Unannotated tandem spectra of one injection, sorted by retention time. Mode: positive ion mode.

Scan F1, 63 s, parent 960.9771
337.113 | 80
337.266 | 89
337.292 | 46
374.855 | 69
413.284 | 69
484.838 | 96
498.504 | 89
516.504 | 93
631.864 | 37
693.772 | 61
703.271 | 47
728.054 | 90
753.320 | 100
764.983 | 79
796.607 | 23
825.986 | 53
922.035 | 41
941.553 | 66
944.004 | 46
946.635 | 30
957.941 | 30
957.996 | 60

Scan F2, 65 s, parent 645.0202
155.066 | 74
196.024 | 78
331.205 | 88
341.243 | 58
357.103 | 66
368.880 | 81
419.868 | 65
422.908 | 64
424.895 | 74
459.439 | 100
475.067 | 68
483.051 | 99
486.544 | 73
500.862 | 82
503.716 | 73
525.804 | 58
531.781 | 68
534.805 | 66
538.295 | 69
553.912 | 69
566.806 | 60
577.832 | 60

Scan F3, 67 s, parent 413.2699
109.108 | 52
134.052 | 52
150.069 | 52
167.095 | 57
215.150 | 56
230.930 | 100
256.885 | 53
256.934 | 52
269.069 | 53
294.072 | 58
295.189 | 55
314.164 | 55
316.859 | 56
319.887 | 59
322.380 | 54
332.945 | 72
338.910 | 53
350.880 | 90
352.362 | 52
352.872 | 69
365.866 | 52
368.884 | 62

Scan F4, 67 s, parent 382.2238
113.070 | 69
115.089 | 100
127.051 | 41
129.104 | 76
169.066 | 40
242.903 | 43
247.049 | 46
267.911 | 51
270.124 | 44
276.922 | 43
294.897 | 48
296.874 | 45
307.156 | 42
308.979 | 41
312.920 | 40
313.206 | 55
314.859 | 41
323.392 | 43
326.179 | 41
331.222 | 47
339.125 | 42
374.243 | 79

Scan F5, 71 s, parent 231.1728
97.992 | 52
110.972 | 62
114.037 | 56
118.923 | 64
124.973 | 62
128.949 | 55
133.985 | 59
134.975 | 56
140.964 | 52
143.947 | 65
158.936 | 76
158.954 | 59
159.916 | 64
161.956 | 58
165.926 | 65
170.960 | 53
176.019 | 54
178.921 | 53
182.946 | 65
203.917 | 70
212.924 | 100
217.075 | 58

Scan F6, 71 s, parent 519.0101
129.105 | 54
286.113 | 51
353.128 | 53
395.485 | 47
424.484 | 52
424.858 | 52
425.830 | 47
427.842 | 47
429.919 | 52
442.490 | 59
449.971 | 56
451.983 | 54
458.829 | 49
471.564 | 50
472.178 | 48
480.480 | 67
480.941 | 48
492.245 | 48
498.482 | 60
507.506 | 100
516.821 | 53
517.321 | 59

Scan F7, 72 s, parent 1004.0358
274.096 | 12
501.829 | 14
508.350 | 7
568.878 | 13
729.682 | 14
796.865 | 8
817.798 | 14
877.156 | 17
878.766 | 5
878.902 | 14
896.590 | 7
904.383 | 7
907.864 | 9
925.549 | 5
933.054 | 8
944.002 | 100
944.395 | 7
945.005 | 11
946.004 | 7
947.645 | 7
950.183 | 5
955.294 | 7

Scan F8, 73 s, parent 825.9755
127.055 | 17
132.985 | 14
207.106 | 14
238.181 | 15
441.287 | 12
448.954 | 14
501.156 | 18
553.898 | 11
554.760 | 10
579.378 | 13
598.226 | 15
625.646 | 17
640.729 | 19
644.023 | 27
650.291 | 17
664.912 | 19
688.754 | 13
696.380 | 15
722.806 | 11
731.693 | 14
822.318 | 10
825.969 | 100

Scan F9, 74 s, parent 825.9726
352.963 | 23
366.689 | 24
449.422 | 16
466.943 | 14
554.708 | 22
570.260 | 10
574.908 | 21
582.496 | 18
597.754 | 17
617.212 | 9
644.018 | 60
645.035 | 18
660.803 | 11
682.755 | 14
728.225 | 15
740.993 | 21
774.640 | 20
821.992 | 17
822.055 | 15
823.037 | 10
824.294 | 13
825.969 | 100

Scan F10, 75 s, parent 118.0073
97.990 | 84
103.063 | 100

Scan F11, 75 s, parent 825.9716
111.050 | 29
203.054 | 22
365.269 | 18
392.876 | 17
550.311 | 27
550.797 | 19
557.792 | 18
582.030 | 16
596.485 | 25
616.179 | 17
644.026 | 40
645.019 | 20
645.681 | 20
660.358 | 14
665.189 | 15
665.487 | 34
668.875 | 16
697.041 | 14
722.854 | 24
822.030 | 13
823.014 | 13
825.968 | 100

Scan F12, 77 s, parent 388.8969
136.078 | 52
138.065 | 52
149.025 | 100
194.923 | 67
197.130 | 56
210.095 | 60
224.900 | 53
251.858 | 55
261.873 | 52
262.847 | 57
276.925 | 51
284.255 | 50
284.862 | 58
289.893 | 50
293.884 | 64
294.910 | 66
295.131 | 52
310.926 | 52
317.180 | 52
325.920 | 52
335.357 | 59
387.239 | 52

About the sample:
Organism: Homo sapiens
MS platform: maXis
This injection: extract: ethyl acetate then methanol; clinical group: cystic fibrosis; method: Bruker maXis qTOF, positive mode, LC-MS/MS; material: sputum
Study: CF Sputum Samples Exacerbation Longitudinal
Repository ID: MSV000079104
